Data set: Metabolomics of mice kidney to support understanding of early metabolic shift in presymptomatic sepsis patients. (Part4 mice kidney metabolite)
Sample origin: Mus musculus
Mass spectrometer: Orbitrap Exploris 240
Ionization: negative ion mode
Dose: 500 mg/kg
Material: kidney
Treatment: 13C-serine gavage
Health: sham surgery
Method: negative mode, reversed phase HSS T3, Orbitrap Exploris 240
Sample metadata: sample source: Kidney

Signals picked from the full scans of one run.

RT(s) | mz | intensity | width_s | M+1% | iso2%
171 | 310.932 | 2.9e5 | 5 | 8 | 38
171 | 285.931 | 2.0e5 | 5 | 11 | -
171 | 323.903 | 1.8e5 | 6 | 10 | 92
171 | 319.984 | 6.6e4 | 3 | - | -
171 | 275.994 | 6.1e4 | 3 | - | -
171 | 279.030 | 5.0e4 | 5 | - | -
172 | 291.920 | 3.0e5 | 6 | 9 | -
172 | 365.942 | 1.6e5 | 6 | 9 | 31
172 | 295.959 | 9.3e4 | 5 | - | -
172 | 375.971 | 9.0e4 | 5 | - | -
172 | 320.961 | 7.9e4 | 6 | - | -
172 | 253.965 | 7.5e4 | 5 | - | -
172 | 305.988 | 6.0e4 | 5 | - | -
172 | 327.897 | 5.5e4 | 5 | - | -
172 | 263.994 | 5.2e4 | 6 | - | -
172 | 407.908 | 5.0e4 | 5 | 25 | 45
173 | 102.949 | 2.3e5 | 11 | - | -
175 | 116.929 | 3.5e5 | 5 | - | -
175 | 144.923 | 2.7e5 | 11 | - | -
175 | 173.926 | 1.9e5 | 69 | - | -
175 | 119.908 | 1.7e5 | 9 | - | -
175 | 85.947 | 1.5e5 | 66 | - | -
175 | 101.934 | 1.3e5 | 3 | - | -
175 | 115.921 | 9.4e4 | 5 | - | -
175 | 99.926 | 8.0e4 | 5 | - | -
175 | 134.895 | 7.5e4 | 10 | - | -
175 | 201.957 | 5.7e4 | 3 | - | -
175 | 163.897 | 5.6e4 | 11 | - | -
175 | 98.939 | 5.3e4 | 3 | - | -
175 | 121.905 | 5.0e4 | 9 | - | -
176 | 102.934 | 8.3e4 | 5 | - | -
177 | 116.929 | 3.0e5 | 11 | - | -
179 | 228.846 | 8.4e4 | 71 | - | -
179 | 240.872 | 6.3e4 | 54 | - | -
186 | 332.031 | 1.6e5 | 4 | 11 | -
186 | 311.974 | 1.4e5 | 4 | 8 | 69
186 | 322.002 | 1.2e5 | 5 | 14 | 38
186 | 116.929 | 3.1e5 | 7 | - | -
187 | 465.787 | 1.2e5 | 77 | - | -
188 | 102.949 | 2.6e5 | 13 | - | -
188 | 102.934 | 8.4e4 | 10 | - | -
188 | 145.941 | 6.0e4 | 23 | - | -
190 | 317.937 | 8.8e4 | 5 | - | -
190 | 319.933 | 6.3e4 | 5 | - | -
191 | 160.061 | 8.9e4 | 5 | - | -
191 | 102.934 | 6.9e4 | 5 | - | -
191 | 258.978 | 6.7e4 | 5 | - | -
192 | 248.950 | 1.7e5 | 5 | 7 | 26
192 | 213.873 | 1.3e5 | 57 | - | -
192 | 283.856 | 9.1e4 | 56 | - | -
194 | 116.929 | 2.9e5 | 3 | - | -
194 | 295.882 | 5.1e4 | 55 | - | -
195 | 265.890 | 1.2e5 | 56 | - | -
195 | 157.863 | 5.8e4 | 56 | - | -
195 | 102.934 | 7.5e4 | 4 | - | -
195 | 148.919 | 5.2e4 | 133 | - | -
195 | 145.941 | 4.8e4 | 9 | - | -
197 | 116.929 | 2.7e5 | 4 | - | -
197 | 123.902 | 1.8e5 | 33 | - | -
198 | 219.863 | 2.1e5 | 57 | - | -
198 | 463.793 | 4.7e4 | 69 | - | -
199 | 102.949 | 2.8e5 | 11 | - | -
199 | 205.936 | 5.1e4 | 69 | - | -
199 | 146.931 | 5.0e4 | 18 | - | -
200 | 498.785 | 5.9e4 | 56 | - | -
202 | 249.091 | 1.0e5 | 5 | - | -
203 | 143.884 | 1.0e5 | 56 | - | -
205 | 210.880 | 8.0e4 | 56 | - | -
207 | 102.949 | 2.7e5 | 5 | - | -
207 | 293.885 | 1.5e5 | 55 | - | -
207 | 496.790 | 5.5e4 | 81 | - | -
207 | 116.929 | 2.9e5 | 8 | - | -
207 | 179.936 | 1.6e5 | 92 | - | -
207 | 169.907 | 8.0e4 | 66 | - | -
207 | 226.900 | 7.6e4 | 57 | - | -
208 | 199.899 | 2.1e5 | 67 | - | -
208 | 129.867 | 1.7e5 | 43 | - | -
208 | 189.871 | 1.5e5 | 57 | - | -
208 | 102.934 | 8.0e4 | 10 | - | -
210 | 102.949 | 2.5e5 | 5 | - | -
210 | 244.130 | 1.9e5 | 5 | 14 | -
210 | 116.929 | 3.1e5 | 8 | - | -
210 | 187.874 | 2.1e5 | 56 | - | -
210 | 91.912 | 9.7e4 | 68 | - | -
210 | 136.902 | 4.9e4 | 66 | - | -
211 | 223.902 | 1.4e5 | 67 | - | -
213 | 203.104 | 8.7e4 | 5 | - | -
213 | 173.093 | 3.2e5 | 5 | 7 | -
213 | 153.913 | 1.8e5 | 67 | - | -
213 | 318.016 | 4.9e4 | 4 | - | -
214 | 155.910 | 7.4e4 | 66 | - | -
214 | 171.879 | 5.0e4 | 56 | - | -
215 | 511.792 | 1.3e5 | 79 | - | -
215 | 303.913 | 1.2e5 | 55 | - | -
215 | 102.934 | 9.1e4 | 7 | - | -
215 | 145.881 | 6.5e4 | 56 | - | -
215 | 362.875 | 5.9e4 | 280 | - | -
215 | 494.790 | 5.5e4 | 79 | - | -
218 | 352.853 | 9.7e4 | 68 | - | -
219 | 285.853 | 5.6e4 | 54 | - | -
221 | 116.929 | 3.0e5 | 9 | - | -
222 | 102.949 | 3.2e5 | 13 | - | -
222 | 134.047 | 1.6e5 | 6 | - | -
222 | 102.934 | 7.7e4 | 4 | - | -
222 | 307.856 | 1.4e5 | 81 | - | -
222 | 336.859 | 1.2e5 | 69 | - | -
222 | 656.715 | 1.2e5 | 46 | - | -
222 | 453.786 | 5.7e4 | 49 | - | -
222 | 500.784 | 5.3e4 | 55 | - | -
223 | 242.887 | 7.3e4 | 56 | - | -
225 | 275.919 | 1.2e5 | 55 | - | -
225 | 147.030 | 5.6e4 | 7 | - | -
228 | 165.005 | 2.7e5 | 5 | 9 | -
228 | 163.941 | 2.3e5 | 78 | - | -
228 | 237.934 | 1.4e5 | 4 | - | -
228 | 247.962 | 1.4e5 | 5 | - | -
228 | 227.905 | 1.3e5 | 4 | - | -
228 | 229.902 | 8.6e4 | 4 | - | -
228 | 239.931 | 5.2e4 | 4 | - | -
230 | 257.914 | 5.7e4 | 79 | - | -
230 | 290.929 | 5.0e4 | 6 | - | -
231 | 342.997 | 2.8e5 | 4 | - | -
231 | 264.981 | 2.4e5 | 4 | - | -
231 | 276.018 | 1.7e5 | 5 | - | -
231 | 231.020 | 1.7e5 | 4 | - | -
231 | 433.948 | 1.5e5 | 4 | 23 | -
231 | 474.092 | 1.5e5 | 3 | 14 | -
231 | 406.104 | 1.4e5 | 3 | - | -
231 | 254.952 | 1.3e5 | 5 | - | -
231 | 596.882 | 1.2e5 | 4 | 28 | -
231 | 389.003 | 1.2e5 | 4 | 10 | -
231 | 428.086 | 1.1e5 | 3 | - | -
231 | 213.918 | 8.9e4 | 5 | - | -
231 | 256.949 | 8.9e4 | 4 | - | -
231 | 316.109 | 8.5e4 | 3 | - | -
231 | 266.978 | 7.5e4 | 4 | - | -
231 | 220.991 | 7.4e4 | 4 | - | -
231 | 321.015 | 7.3e4 | 4 | - | -
231 | 287.987 | 7.0e4 | 4 | - | -
231 | 273.014 | 6.9e4 | 4 | - | -
231 | 350.070 | 6.2e4 | 3 | - | -
231 | 292.926 | 5.6e4 | 6 | - | -
231 | 284.025 | 5.5e4 | 4 | - | -
231 | 265.989 | 5.3e4 | 4 | - | -
231 | 392.945 | 4.8e4 | 6 | - | -
231 | 332.968 | 9.3e4 | 5 | 19 | 31
231 | 346.056 | 5.8e4 | 6 | - | -
231 | 203.889 | 5.4e4 | 57 | - | -
231 | 146.931 | 5.3e4 | 19 | - | -
234 | 123.902 | 1.8e5 | 3 | - | -
236 | 141.913 | 7.0e4 | 78 | - | -
236 | 125.899 | 6.6e4 | 69 | - | -
236 | 338.859 | 5.4e4 | 82 | - | -
236 | 116.929 | 3.3e5 | 12 | - | -
236 | 119.908 | 7.2e4 | 8 | - | -
236 | 122.894 | 5.6e4 | 64 | - | -
237 | 238.875 | 1.5e5 | 9 | - | -
237 | 230.115 | 7.4e4 | 5 | - | -
237 | 285.853 | 5.0e4 | 8 | - | -
238 | 252.916 | 8.3e4 | 10 | - | -
238 | 220.909 | 7.9e4 | 67 | - | -
238 | 157.863 | 5.8e4 | 9 | - | -
239 | 248.904 | 1.1e5 | 67 | - | -
241 | 353.060 | 2.3e5 | 6 | - | -
241 | 136.910 | 9.5e4 | 52 | - | -
241 | 343.031 | 9.0e4 | 7 | - | -
241 | 302.063 | 6.0e4 | 6 | - | -
241 | 432.011 | 5.0e4 | 6 | - | -
241 | 275.044 | 3.6e5 | 6 | - | -
241 | 102.949 | 3.0e5 | 14 | - | -
241 | 162.839 | 1.7e5 | 8 | - | -
241 | 448.212 | 1.3e5 | 5 | 17 | -
241 | 606.944 | 1.3e5 | 6 | 29 | 12
241 | 231.054 | 1.3e5 | 5 | - | -
241 | 155.874 | 1.2e5 | 40 | - | -
241 | 298.050 | 8.5e4 | 6 | - | -
241 | 378.229 | 7.6e4 | 3 | - | -
241 | 300.992 | 6.9e4 | 6 | - | -
241 | 349.868 | 6.8e4 | 6 | - | -
241 | 302.989 | 6.4e4 | 6 | - | -
241 | 128.878 | 6.3e4 | 8 | - | -
241 | 233.051 | 5.0e4 | 5 | - | -
242 | 379.218 | 3.6e5 | 3 | - | -
242 | 494.217 | 3.2e5 | 4 | 19 | -
242 | 241.083 | 3.1e5 | 4 | - | -
242 | 187.109 | 3.1e5 | 4 | 9 | -
242 | 286.081 | 3.0e5 | 5 | 7 | 16
242 | 444.011 | 2.7e5 | 5 | 20 | 6
242 | 331.078 | 2.3e5 | 5 | 10 | -
242 | 336.235 | 2.1e5 | 3 | 12 | -
242 | 425.224 | 2.1e5 | 3 | - | -
242 | 370.196 | 1.6e5 | 3 | 11 | 35
242 | 265.015 | 1.4e5 | 6 | - | -
242 | 521.382 | 1.4e5 | 3 | 23 | -
242 | 276.052 | 1.4e5 | 4 | - | -
242 | 277.041 | 1.4e5 | 6 | - | -
242 | 283.077 | 1.0e5 | 5 | - | -
242 | 294.088 | 1.0e5 | 5 | - | -
242 | 493.211 | 9.5e4 | 5 | - | -
242 | 267.012 | 8.9e4 | 6 | - | -
242 | 427.183 | 7.9e4 | 3 | - | -
242 | 520.376 | 7.9e4 | 3 | - | -
242 | 702.095 | 6.8e4 | 4 | 28 | -
242 | 335.228 | 6.7e4 | 3 | - | -
242 | 240.076 | 5.6e4 | 4 | - | -
242 | 332.031 | 5.5e4 | 5 | - | -
242 | 484.189 | 5.5e4 | 4 | - | -
242 | 475.376 | 5.3e4 | 3 | - | -
242 | 424.234 | 5.1e4 | 3 | - | -
242 | 403.008 | 5.0e4 | 7 | - | -
243 | 301.104 | 3.4e5 | 6 | 13 | -
243 | 284.066 | 2.4e5 | 5 | - | -
243 | 399.065 | 1.3e5 | 6 | 17 | -
243 | 170.871 | 7.7e4 | 80 | - | -
243 | 102.934 | 7.5e4 | 10 | - | -
243 | 378.212 | 5.8e4 | 3 | - | -
243 | 239.104 | 5.6e4 | 7 | - | -
243 | 274.037 | 5.5e4 | 6 | - | -
243 | 164.836 | 5.4e4 | 8 | - | -
244 | 134.865 | 1.5e5 | 13 | - | -
244 | 136.863 | 6.9e4 | 13 | - | -
244 | 132.868 | 2.0e5 | 12 | - | -
247 | 163.847 | 1.8e5 | 5 | - | -
247 | 161.850 | 1.8e5 | 6 | - | -
247 | 187.874 | 1.6e5 | 6 | - | -
247 | 209.834 | 1.5e5 | 5 | - | -
247 | 293.885 | 1.3e5 | 5 | - | -
247 | 238.875 | 1.3e5 | 6 | - | -
247 | 189.871 | 1.2e5 | 6 | - | -
247 | 265.890 | 1.0e5 | 5 | - | -
247 | 221.842 | 9.3e4 | 6 | - | -
247 | 213.873 | 8.5e4 | 6 | - | -
247 | 252.916 | 8.3e4 | 6 | - | -
247 | 143.884 | 7.2e4 | 6 | - | -
247 | 165.844 | 6.5e4 | 6 | - | -
247 | 283.856 | 6.4e4 | 5 | - | -
247 | 242.887 | 5.9e4 | 6 | - | -
247 | 228.846 | 5.7e4 | 6 | - | -
247 | 210.879 | 5.5e4 | 5 | - | -
248 | 100.934 | 2.5e5 | 8 | - | -
248 | 123.902 | 1.9e5 | 20 | - | -
248 | 223.902 | 1.4e5 | 7 | - | -
248 | 303.913 | 1.2e5 | 6 | - | -
248 | 275.918 | 1.1e5 | 6 | - | -
248 | 248.904 | 1.1e5 | 6 | - | -
248 | 123.878 | 9.2e4 | 7 | - | -
248 | 122.894 | 6.0e4 | 11 | - | -
248 | 240.872 | 5.0e4 | 5 | - | -
249 | 101.941 | 1.9e5 | 85 | - | -
249 | 233.931 | 1.7e5 | 93 | - | -
249 | 133.907 | 1.3e5 | 77 | - | -
249 | 162.893 | 5.2e4 | 78 | - | -
249 | 342.997 | 3.1e5 | 8 | - | -
249 | 389.003 | 1.6e5 | 4 | - | -
249 | 143.935 | 1.6e5 | 84 | - | -
249 | 158.908 | 1.1e5 | 18 | - | -
249 | 213.918 | 9.9e4 | 4 | - | -
249 | 146.931 | 6.8e4 | 21 | - | -
249 | 106.944 | 4.7e4 | 28 | - | -
250 | 264.981 | 4.0e5 | 7 | - | -
250 | 166.051 | 3.0e5 | 5 | 8 | -
250 | 102.949 | 2.8e5 | 7 | - | -
250 | 596.882 | 1.5e5 | 7 | 27 | -
250 | 273.015 | 1.4e5 | 6 | - | -
250 | 370.161 | 1.3e5 | 5 | 15 | -
250 | 266.978 | 1.2e5 | 7 | - | -
250 | 256.949 | 8.6e4 | 7 | - | -
250 | 292.000 | 6.5e4 | 7 | - | -
251 | 321.015 | 2.4e5 | 6 | 14 | -
251 | 222.988 | 1.2e5 | 5 | - | -
251 | 373.076 | 8.3e4 | 5 | - | -
251 | 87.925 | 7.8e4 | 7 | - | -
251 | 523.032 | 6.9e4 | 6 | 27 | -
251 | 767.211 | 5.1e4 | 4 | - | -
251 | 265.989 | 3.6e5 | 5 | 7 | 32
251 | 284.025 | 2.9e5 | 5 | 12 | -
251 | 377.151 | 1.6e5 | 4 | 13 | -
251 | 306.080 | 1.4e5 | 5 | 11 | 35
251 | 103.920 | 1.1e5 | 7 | - | -
251 | 387.943 | 1.1e5 | 5 | 20 | -
251 | 363.107 | 1.1e5 | 5 | - | -
251 | 475.095 | 1.0e5 | 6 | 25 | -
251 | 89.941 | 1.0e5 | 5 | - | -
251 | 377.089 | 1.0e5 | 5 | - | -
251 | 126.881 | 9.9e4 | 7 | - | -
251 | 608.121 | 9.8e4 | 5 | 30 | -
251 | 317.021 | 9.1e4 | 5 | - | -
251 | 489.199 | 7.6e4 | 4 | - | -
251 | 257.957 | 6.7e4 | 5 | - | -
251 | 508.184 | 6.1e4 | 4 | - | -
251 | 248.023 | 6.0e4 | 5 | - | -
251 | 431.953 | 6.0e4 | 6 | - | -
251 | 314.094 | 5.8e4 | 4 | - | -
251 | 842.271 | 5.4e4 | 3 | - | -
251 | 217.004 | 5.0e4 | 5 | - | -
251 | 274.023 | 4.8e4 | 5 | - | -
251 | 767.060 | 4.7e4 | 4 | - | -
252 | 358.103 | 3.4e5 | 5 | 16 | -
252 | 220.991 | 3.3e5 | 5 | - | -
252 | 576.283 | 2.2e5 | 3 | 27 | -
252 | 852.300 | 2.0e5 | 4 | 47 | 11
252 | 559.181 | 1.8e5 | 5 | 27 | -
252 | 404.109 | 1.5e5 | 5 | 17 | -
252 | 681.971 | 1.3e5 | 5 | 39 | -
252 | 519.038 | 1.2e5 | 4 | 34 | -
252 | 255.960 | 1.0e5 | 5 | - | -
252 | 481.165 | 9.7e4 | 4 | 20 | 26
252 | 130.087 | 9.6e4 | 5 | - | -
252 | 396.076 | 7.7e4 | 5 | 26 | 36
252 | 229.025 | 7.5e4 | 5 | - | -
252 | 507.037 | 7.3e4 | 5 | - | -
252 | 213.010 | 7.2e4 | 5 | - | -
252 | 232.028 | 6.9e4 | 4 | - | -
252 | 314.114 | 6.8e4 | 4 | - | -
252 | 693.210 | 6.1e4 | 3 | 33 | -
252 | 937.389 | 6.0e4 | 3 | - | -
252 | 416.167 | 5.8e4 | 5 | - | -
252 | 219.983 | 5.5e4 | 4 | - | -
252 | 571.132 | 5.3e4 | 3 | - | -
252 | 369.115 | 4.9e4 | 3 | - | -
252 | 722.212 | 4.8e4 | 4 | - | -
253 | 428.086 | 3.6e5 | 5 | 22 | -
253 | 219.081 | 2.4e5 | 4 | 9 | -
253 | 403.087 | 1.7e5 | 4 | 19 | -
253 | 421.948 | 8.3e4 | 5 | - | -
253 | 464.063 | 7.0e4 | 7 | 27 | 34
253 | 319.036 | 6.2e4 | 5 | - | -
253 | 419.082 | 5.7e4 | 4 | - | -
253 | 317.998 | 1.2e5 | 3 | 16 | -
253 | 287.987 | 1.1e5 | 7 | - | -
253 | 235.076 | 1.1e5 | 5 | - | -
253 | 299.007 | 7.6e4 | 7 | - | -
253 | 392.945 | 6.9e4 | 7 | - | -
253 | 344.005 | 5.0e4 | 5 | - | -
254 | 254.952 | 1.5e5 | 8 | - | -
254 | 307.969 | 9.4e4 | 4 | - | -
254 | 332.968 | 9.0e4 | 8 | - | -
254 | 447.131 | 6.5e4 | 3 | 29 | -
255 | 207.837 | 1.2e5 | 3 | - | -
255 | 205.840 | 1.2e5 | 3 | - | -
255 | 290.929 | 6.3e4 | 8 | - | -
255 | 343.945 | 5.3e4 | 5 | - | -
255 | 161.850 | 4.8e4 | 3 | - | -
255 | 341.984 | 9.3e4 | 4 | - | -
255 | 352.013 | 7.5e4 | 5 | 17 | -
255 | 388.040 | 5.7e4 | 4 | - | -
255 | 318.131 | 5.3e4 | 4 | - | -
256 | 302.952 | 1.5e5 | 4 | 16 | -
256 | 362.042 | 9.4e4 | 5 | - | -
256 | 258.961 | 8.3e4 | 4 | - | -
256 | 365.042 | 8.3e4 | 3 | 32 | -
256 | 343.981 | 6.5e4 | 3 | - | -
256 | 187.109 | 5.5e4 | 4 | - | -
257 | 234.956 | 3.5e5 | 3 | - | -
257 | 279.954 | 2.9e5 | 3 | 11 | -
257 | 274.973 | 2.7e5 | 3 | - | -
257 | 130.051 | 1.8e5 | 3 | - | -
257 | 325.959 | 1.7e5 | 3 | - | -
257 | 136.028 | 1.7e5 | 3 | - | -
257 | 239.903 | 1.5e5 | 10 | - | -
257 | 118.993 | 1.4e5 | 11 | - | -
257 | 138.041 | 1.1e5 | 3 | - | -
257 | 360.062 | 1.1e5 | 4 | - | -
257 | 264.945 | 9.3e4 | 3 | - | -
257 | 275.959 | 7.7e4 | 3 | - | -
257 | 263.959 | 7.4e4 | 3 | - | -
257 | 315.930 | 7.0e4 | 3 | - | -
257 | 275.919 | 6.9e4 | 10 | - | -
257 | 516.925 | 6.7e4 | 3 | 23 | 37
257 | 236.956 | 6.3e4 | 3 | - | -
257 | 269.925 | 6.3e4 | 3 | - | -
257 | 92.025 | 5.5e4 | 3 | - | -
257 | 242.964 | 5.3e4 | 3 | - | -
257 | 190.966 | 5.1e4 | 3 | - | -
257 | 88.040 | 6.1e4 | 3 | - | -
257 | 470.919 | 5.9e4 | 3 | - | -
258 | 286.189 | 3.6e5 | 3 | 11 | -
258 | 73.029 | 2.2e5 | 3 | - | -
258 | 173.093 | 6.3e4 | 4 | - | -
258 | 232.988 | 6.0e4 | 3 | - | -
258 | 380.886 | 5.4e4 | 5 | - | -
259 | 251.913 | 3.3e5 | 4 | 19 | 31
259 | 261.942 | 2.3e5 | 4 | 8 | -
259 | 216.944 | 5.5e4 | 4 | - | -
259 | 175.025 | 1.7e5 | 4 | - | -
259 | 277.861 | 7.6e4 | 3 | - | -
259 | 279.858 | 6.2e4 | 4 | - | -
259 | 199.942 | 6.2e4 | 4 | - | -
259 | 157.014 | 5.8e4 | 4 | - | -
260 | 102.949 | 2.6e5 | 9 | - | -
261 | 160.842 | 1.9e5 | 4 | - | -
261 | 162.839 | 1.9e5 | 4 | - | -
261 | 257.914 | 6.7e4 | 10 | - | -
261 | 141.912 | 6.7e4 | 6 | - | -
261 | 164.836 | 6.7e4 | 4 | - | -
261 | 231.871 | 5.9e4 | 10 | - | -
261 | 183.848 | 5.7e4 | 4 | - | -
261 | 205.840 | 3.7e5 | 5 | - | -
261 | 207.837 | 3.6e5 | 4 | - | -
261 | 197.902 | 2.7e5 | 10 | - | -
